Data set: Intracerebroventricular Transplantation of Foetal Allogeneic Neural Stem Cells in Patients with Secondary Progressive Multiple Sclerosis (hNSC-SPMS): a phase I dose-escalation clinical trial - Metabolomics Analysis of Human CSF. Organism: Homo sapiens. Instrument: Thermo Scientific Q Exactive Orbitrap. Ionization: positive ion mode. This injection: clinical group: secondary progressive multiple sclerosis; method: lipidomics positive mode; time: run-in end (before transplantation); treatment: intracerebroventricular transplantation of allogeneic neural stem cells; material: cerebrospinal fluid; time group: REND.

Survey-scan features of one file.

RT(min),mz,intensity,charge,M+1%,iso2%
2.30,360.324,1.3e5,-,-,-
2.32,689.164,1.0e5,-,-,-
2.32,361.007,9.8e4,-,-,-
2.32,709.145,9.0e4,-,-,-
2.34,326.965,2.6e5,-,-,-
2.34,561.098,2.6e5,1,36,-
2.34,947.235,2.4e5,1,82,-
2.34,491.125,1.9e5,-,-,-
2.34,627.160,1.9e5,-,-,-
2.34,462.147,1.8e5,-,-,-
2.34,382.044,1.8e5,1,33,-
2.34,475.185,1.7e5,-,-,-
2.34,567.118,1.6e5,-,-,-
2.34,419.085,1.5e5,-,-,-
2.34,433.048,1.5e5,-,-,-
2.34,344.976,1.4e5,-,-,-
2.34,526.139,1.4e5,-,-,-
2.34,324.986,1.3e5,-,-,-
2.34,695.094,1.0e5,-,-,-
2.34,696.097,9.7e4,1,61,-
2.34,433.083,9.0e4,-,-,-
2.34,433.065,8.9e4,-,-,-
2.34,450.165,8.3e4,-,-,-
2.34,583.081,6.6e4,-,-,-
2.34,586.148,5.8e4,-,-,-
2.34,461.133,5.7e4,-,-,-
2.34,408.117,5.5e4,-,-,-
2.34,363.253,4.8e4,-,-,-
2.34,416.215,4.5e4,-,-,-
2.36,415.341,1.0e5,-,-,-
2.36,341.004,6.5e4,-,-,-
2.36,305.110,4.3e4,-,-,-
2.38,655.133,2.0e5,1,55,-
2.38,597.153,1.3e5,-,-,-
2.41,782.189,8.9e4,-,-,-
2.41,203.076,3.5e4,-,-,-
2.41,468.390,3.5e4,-,-,-
2.43,173.129,8.0e4,-,-,-
2.45,310.310,1.8e5,1,26,-
2.45,341.305,4.9e4,-,-,-
2.47,381.297,7.7e4,-,-,-
2.47,597.115,6.7e4,-,-,-
2.47,619.097,4.9e4,-,-,-
2.47,389.016,3.6e4,-,-,-
2.47,482.405,3.4e4,-,-,-
2.49,551.165,2.8e5,1,41,27
2.49,596.223,2.7e5,1,53,36
2.49,589.121,1.0e5,-,-,-
2.49,181.071,5.7e4,-,-,-
2.49,584.205,4.5e4,-,-,-
2.49,238.079,3.8e4,-,-,-
2.49,438.379,3.6e4,-,-,-
2.51,447.347,1.6e5,1,32,-
2.51,505.106,1.2e5,-,-,-
2.51,491.035,9.1e4,-,-,-
2.51,329.007,7.3e4,-,-,-
2.51,563.164,5.3e4,-,-,-
2.51,337.075,3.6e4,-,-,-
2.51,562.128,2.9e4,-,-,-
2.53,655.194,2.7e5,1,59,38
2.53,436.342,2.5e5,1,26,-
2.53,613.146,2.2e5,-,-,-
2.53,429.240,2.2e5,1,26,-
2.53,563.074,1.7e5,1,55,31
2.53,716.228,1.6e5,1,65,37
2.53,475.003,1.6e5,1,40,-
2.53,579.105,1.6e5,-,-,-
2.53,261.148,1.3e5,-,-,-
2.53,579.196,9.2e4,-,-,-
2.53,803.542,9.2e4,-,-,-
2.53,507.067,7.9e4,-,-,-
2.53,581.103,6.2e4,-,-,-
2.53,495.270,5.9e4,-,-,-
2.53,226.110,2.8e4,-,-,-
2.55,723.142,2.6e5,1,65,66
2.55,730.244,2.5e5,1,64,46
2.55,685.186,1.4e5,1,70,68
2.55,251.128,1.0e5,-,-,-
2.55,492.405,7.8e4,-,-,-
2.55,259.190,7.4e4,-,-,-
2.55,454.293,7.2e4,-,-,-
2.55,464.373,5.4e4,-,-,-
2.55,190.050,3.9e4,-,-,-
2.57,344.985,3.8e4,-,-,-
2.57,241.122,2.6e4,-,-,-
2.59,509.190,3.0e4,-,-,-
2.62,252.018,2.0e4,-,-,-
2.64,688.161,1.6e5,1,66,-
2.64,312.326,5.7e4,-,-,-
2.64,174.113,1.7e4,-,-,-
2.66,360.324,2.5e5,1,21,-
2.66,321.315,9.6e4,-,-,-
2.66,632.192,8.2e4,-,-,-
2.66,262.982,6.5e4,-,-,-
2.66,669.154,5.7e4,-,-,-
2.66,595.157,5.5e4,-,-,-
2.66,396.395,4.4e4,-,-,-
2.66,670.156,4.1e4,-,-,-
2.66,273.167,3.2e4,-,-,-
2.68,419.316,1.5e5,1,27,-
2.68,368.425,4.6e4,-,-,-
2.68,441.297,2.8e4,-,-,-
2.68,154.120,2.4e4,-,-,-
2.68,297.243,2.0e4,-,-,-
2.68,432.238,1.8e4,-,-,-
2.68,160.133,1.6e4,-,-,-
2.70,781.189,7.1e4,1,67,51
2.70,477.369,3.2e4,-,-,-
2.70,522.185,2.3e4,-,-,-
2.70,279.232,2.0e4,-,-,-
2.73,633.193,2.8e4,-,-,-
2.73,614.164,2.0e4,-,-,-
2.73,186.113,1.6e4,-,-,-
2.75,208.133,2.0e4,-,-,-
2.75,225.067,1.5e4,-,-,-
2.77,762.180,2.9e5,1,74,55
2.77,366.373,1.1e5,1,32,-
2.77,433.332,4.6e4,-,-,-
2.77,803.207,3.5e4,-,-,-
2.77,745.153,3.0e4,-,-,-
2.77,459.286,2.8e4,-,-,-
2.77,474.268,2.3e4,-,-,-
2.77,199.144,1.5e4,-,-,-
2.81,891.278,1.8e5,1,70,62
2.81,716.229,1.3e5,1,61,50
2.81,850.251,1.3e5,1,77,59
2.81,757.256,8.3e4,1,60,-
2.83,340.358,3.9e4,-,-,-
2.83,469.329,3.6e4,-,-,-
2.83,912.197,2.3e4,-,-,-
2.83,399.228,1.9e4,-,-,-
2.83,154.123,1.4e4,-,-,-
2.86,447.347,2.0e5,1,33,-
2.86,505.400,6.5e4,1,33,-
2.86,598.200,2.5e4,-,-,-
2.86,507.286,1.8e4,-,-,-
2.88,687.183,3.0e4,-,-,-
2.88,183.113,2.1e4,-,-,-
2.88,512.416,1.8e4,-,-,-
2.88,190.144,1.6e4,-,-,-
2.90,473.265,7.4e4,-,-,-
2.90,247.167,3.4e4,-,-,-
2.90,425.363,3.3e4,-,-,-
2.90,685.184,2.9e4,-,-,-
2.90,461.362,2.3e4,-,-,-
2.90,210.149,1.5e4,-,-,-
2.92,223.121,3.8e4,-,-,-
2.92,519.344,2.7e4,-,-,-
2.92,596.137,2.2e4,-,-,-
2.94,721.507,2.5e5,1,54,-
2.94,205.117,3.0e4,-,-,-
2.94,241.026,2.0e4,-,-,-
2.94,200.165,1.8e4,-,-,-
2.96,260.081,4.4e4,-,-,-
2.96,551.632,3.2e4,-,-,-
2.96,671.245,1.6e4,-,-,-
2.99,221.124,2.6e5,-,-,-
2.99,394.347,3.9e4,-,-,-
2.99,225.009,2.1e4,-,-,-
3.01,242.124,2.9e4,-,-,-
3.01,183.011,2.9e4,-,-,-
3.01,162.067,2.6e4,-,-,-
3.01,260.057,2.2e4,-,-,-
3.01,360.044,2.1e4,-,-,-
3.01,222.055,2.0e4,-,-,-
3.03,199.999,2.4e5,-,-,-
3.03,205.111,2.4e5,1,10,-
3.03,204.114,1.7e5,-,-,-
3.03,326.094,1.7e5,1,30,-
3.03,346.126,1.7e5,-,-,-
3.03,303.114,7.0e4,1,29,-
3.03,142.035,6.8e4,-,-,-
3.03,201.097,6.3e4,-,-,-
3.03,179.077,5.6e4,-,-,-
3.03,201.063,5.6e4,-,-,-
3.03,203.077,4.4e4,-,-,-
3.03,176.983,4.3e4,-,-,-
3.03,266.171,2.4e4,-,-,-
3.03,183.048,2.4e4,-,-,-
3.03,389.151,2.3e4,-,-,-
3.03,187.083,2.3e4,-,-,-
3.03,202.056,2.0e4,-,-,-
3.03,307.012,1.9e4,-,-,-
3.03,284.083,1.9e4,-,-,-
3.03,157.975,1.8e4,-,-,-
3.05,347.122,1.2e5,-,-,-
3.05,760.585,7.3e4,-,-,-
3.05,285.067,3.9e4,-,-,-
3.05,279.112,3.8e4,-,-,-
3.05,325.023,3.7e4,-,-,-
3.05,206.028,3.7e4,-,-,-
3.05,361.042,3.1e4,-,-,-
3.05,186.086,2.7e4,-,-,-
3.05,240.987,2.6e4,-,-,-
3.05,399.347,2.2e4,-,-,-
3.05,182.067,2.1e4,-,-,-
3.05,161.014,1.8e4,-,-,-
3.07,303.078,1.2e5,1,28,29
3.07,261.155,7.4e4,-,-,-
3.07,221.087,5.9e4,-,-,-
3.07,180.979,3.0e4,-,-,-
3.07,200.023,2.7e4,-,-,-
3.07,258.998,2.7e4,-,-,-
3.07,344.104,2.2e4,-,-,-
3.07,379.075,2.0e4,-,-,-
3.09,265.168,1.5e5,-,-,-
3.09,367.070,1.0e5,1,35,25
3.09,342.071,9.8e4,1,21,-
3.09,241.036,7.6e4,-,-,-
3.09,383.048,6.3e4,-,-,-
3.09,328.091,4.1e4,-,-,-
3.09,199.076,4.1e4,-,-,-
3.09,363.099,2.8e4,-,-,-
3.09,300.024,2.6e4,-,-,-
3.09,195.054,2.5e4,-,-,-
3.09,227.056,2.4e4,-,-,-
3.09,317.022,2.2e4,-,-,-
3.09,198.080,2.1e4,-,-,-
3.12,200.997,7.1e4,-,-,-
3.12,140.986,5.7e4,-,-,-
3.12,322.990,4.5e4,-,-,-
3.12,284.047,3.5e4,-,-,-
3.12,163.064,2.6e4,-,-,-
3.12,277.008,1.9e4,-,-,-
3.12,156.033,1.8e4,-,-,-
3.12,238.061,1.8e4,-,-,-
3.14,301.045,8.2e4,-,-,-
3.14,319.055,8.1e4,-,-,-
3.14,158.049,5.3e4,-,-,-
3.14,222.005,2.9e4,-,-,-
3.14,522.598,2.6e4,-,-,-
3.14,198.989,2.4e4,-,-,-
3.14,325.060,2.1e4,-,-,-
3.14,144.102,1.9e4,-,-,-
3.16,264.172,1.9e5,-,-,-
3.16,199.001,1.6e5,-,-,-
3.16,202.129,4.6e4,-,-,-
3.16,205.086,4.5e4,-,-,-
3.16,222.124,3.6e4,-,-,-
3.16,228.083,3.6e4,-,-,-
3.16,348.099,3.3e4,-,-,-
3.16,377.080,3.2e4,-,-,-
3.16,205.067,3.0e4,-,-,-
3.16,280.151,3.0e4,-,-,-
3.16,282.014,2.8e4,-,-,-
3.16,348.124,2.7e4,-,-,-
3.16,321.080,2.5e4,-,-,-
3.16,217.075,2.2e4,-,-,-
3.16,201.003,1.7e4,-,-,-
3.18,361.102,2.1e5,1,23,-
3.18,203.088,2.1e5,-,-,-
3.18,219.030,1.5e5,-,-,-
3.18,177.044,1.4e5,-,-,-
3.18,750.559,1.3e5,1,46,-
3.18,158.013,7.6e4,-,-,-
3.18,764.574,6.1e4,-,-,-
3.18,244.115,4.3e4,-,-,-
3.18,266.145,4.2e4,-,-,-
3.18,346.101,4.2e4,-,-,-
3.18,221.160,4.0e4,-,-,-
3.18,319.092,3.3e4,-,-,-
3.18,380.073,2.4e4,-,-,-
3.18,610.184,2.4e4,-,-,-
3.18,224.098,2.1e4,-,-,-
3.18,302.058,1.9e4,-,-,-
3.18,445.234,1.8e4,-,-,-
3.18,222.093,1.6e4,-,-,-
3.20,680.481,7.7e4,1,52,-
3.20,512.504,7.6e4,-,-,-
3.20,260.154,7.0e4,-,-,-
3.20,201.109,3.5e4,-,-,-
3.20,219.054,3.4e4,-,-,-
3.20,265.143,3.2e4,-,-,-
3.20,364.077,2.0e4,-,-,-
3.22,218.107,1.1e5,-,-,-
3.22,247.114,7.6e4,-,-,-
3.22,184.057,5.5e4,-,-,-
3.22,241.123,3.8e4,-,-,-
3.22,246.144,3.2e4,-,-,-
3.22,258.138,3.0e4,-,-,-
3.22,360.044,2.4e4,-,-,-
3.22,347.096,2.4e4,-,-,-
3.22,319.018,2.3e4,-,-,-
3.22,175.985,2.2e4,-,-,-
3.25,550.629,1.3e5,1,40,-
3.25,345.100,1.1e5,-,-,-
3.25,204.090,7.1e4,-,-,-
3.25,265.175,2.8e4,-,-,-
3.27,177.080,5.6e4,-,-,-
3.27,217.111,3.6e4,-,-,-
3.27,187.057,2.8e4,-,-,-
3.27,237.065,2.1e4,-,-,-
3.29,279.185,3.7e4,-,-,-
3.29,219.127,3.5e4,-,-,-
3.29,551.503,3.3e4,-,-,-
3.29,303.053,2.7e4,-,-,-
3.29,200.035,2.6e4,-,-,-
3.29,202.068,1.9e4,-,-,-
3.31,540.535,1.0e5,1,37,-
3.31,244.061,3.3e4,-,-,-
3.31,161.041,2.7e4,-,-,-
3.31,179.048,2.4e4,-,-,-
3.31,206.087,1.9e4,-,-,-
3.31,221.045,1.9e4,-,-,-
3.33,279.148,2.0e5,-,-,-
3.33,263.145,1.6e5,-,-,-
3.33,277.169,3.5e4,-,-,-
3.33,361.078,3.4e4,-,-,-
3.33,239.126,3.0e4,-,-,-
3.33,220.028,2.6e4,-,-,-
3.33,176.023,2.4e4,-,-,-
3.33,259.097,2.3e4,-,-,-
3.33,457.154,2.2e4,-,-,-
3.36,579.535,8.3e4,-,-,-
3.36,237.138,6.9e4,-,-,-
3.36,614.572,6.9e4,-,-,-
3.36,175.064,6.8e4,-,-,-
3.36,237.101,5.2e4,-,-,-
3.36,216.091,4.6e4,-,-,-
3.36,199.039,3.8e4,-,-,-
3.36,601.487,3.7e4,-,-,-
3.36,206.062,2.2e4,-,-,-
3.36,238.061,2.1e4,-,-,-
3.38,243.119,6.1e4,-,-,-
3.38,235.122,6.0e4,-,-,-
3.38,568.567,5.8e4,-,-,-
3.38,203.034,3.0e4,-,-,-
3.38,503.108,1.8e4,-,-,-
3.40,738.591,3.2e4,1,57,-
3.40,221.135,3.0e4,-,-,-
3.40,197.022,2.9e4,-,-,-
3.42,642.604,6.1e4,-,-,-
3.42,607.566,5.6e4,-,-,-
3.42,160.046,3.7e4,-,-,-
3.42,341.305,3.7e4,-,-,-
3.44,647.459,1.1e5,1,48,-
3.44,597.011,3.3e4,-,-,-
3.44,279.123,2.9e4,-,-,-
3.46,684.614,3.8e4,-,-,-
3.46,1054.297,3.8e4,-,-,-
3.46,203.063,3.7e4,-,-,-
3.46,239.101,2.5e4,-,-,-
3.46,247.089,2.2e4,-,-,-
3.46,236.073,1.9e4,-,-,-
3.49,1129.317,5.2e4,1,106,-
3.49,219.066,4.9e4,-,-,-
3.49,263.092,4.8e4,-,-,-
3.49,665.570,2.2e4,-,-,-
3.49,160.133,1.8e4,-,-,-
3.49,399.347,1.6e4,-,-,-
3.51,660.614,1.2e5,1,50,16
3.51,423.214,1.0e5,1,30,-
3.51,363.157,5.0e4,-,-,-
3.51,382.171,4.0e4,-,-,-
3.51,628.959,3.4e4,-,-,-
3.51,184.133,1.7e4,-,-,-
3.53,727.682,6.6e4,1,61,-
3.53,471.214,4.5e4,-,-,-
3.53,1203.335,4.2e4,-,-,-
3.53,1205.335,3.0e4,-,-,-
3.53,266.095,1.7e4,-,-,-
3.55,685.635,3.3e4,-,-,-
3.55,351.002,2.2e4,-,-,-
3.55,679.014,2.1e4,-,-,-
3.55,169.134,1.6e4,-,-,-
3.57,400.181,7.5e4,-,-,-
3.57,239.076,2.9e4,-,-,-
3.57,202.068,2.2e4,-,-,-
3.59,674.630,4.2e4,1,52,-
3.59,562.930,3.5e4,-,-,-
3.59,480.927,3.1e4,-,-,-
3.59,156.042,2.9e4,-,-,-
3.59,316.920,2.8e4,-,-,-
3.59,531.272,2.8e4,-,-,-
3.59,547.225,2.2e4,-,-,-
3.59,657.604,2.1e4,-,-,-
3.62,268.999,2.2e5,-,-,-
3.62,284.972,2.0e5,-,-,-
3.62,300.946,9.2e4,-,-,-
3.62,448.979,8.9e4,-,-,-
3.62,530.982,8.0e4,-,-,-
3.62,546.956,6.8e4,-,-,-
3.62,202.969,6.8e4,-,-,-
3.62,433.005,6.7e4,-,-,-
3.62,464.953,6.3e4,-,-,-
3.62,515.008,6.0e4,-,-,-
3.62,768.707,5.5e4,-,-,-
3.62,218.943,4.0e4,-,-,-
3.62,612.985,3.7e4,-,-,-
3.62,694.988,3.4e4,-,-,-
3.62,382.950,3.4e4,-,-,-
3.62,136.940,2.8e4,-,-,-
3.62,699.650,2.5e4,-,-,-
3.62,613.165,1.9e4,-,-,-
3.64,804.711,5.7e4,1,59,-
3.64,782.723,5.0e4,-,-,-
3.64,964.739,4.3e4,-,-,-
3.64,512.416,2.1e4,-,-,-
3.64,244.191,2.0e4,-,-,-
3.66,441.225,1.9e5,1,28,-
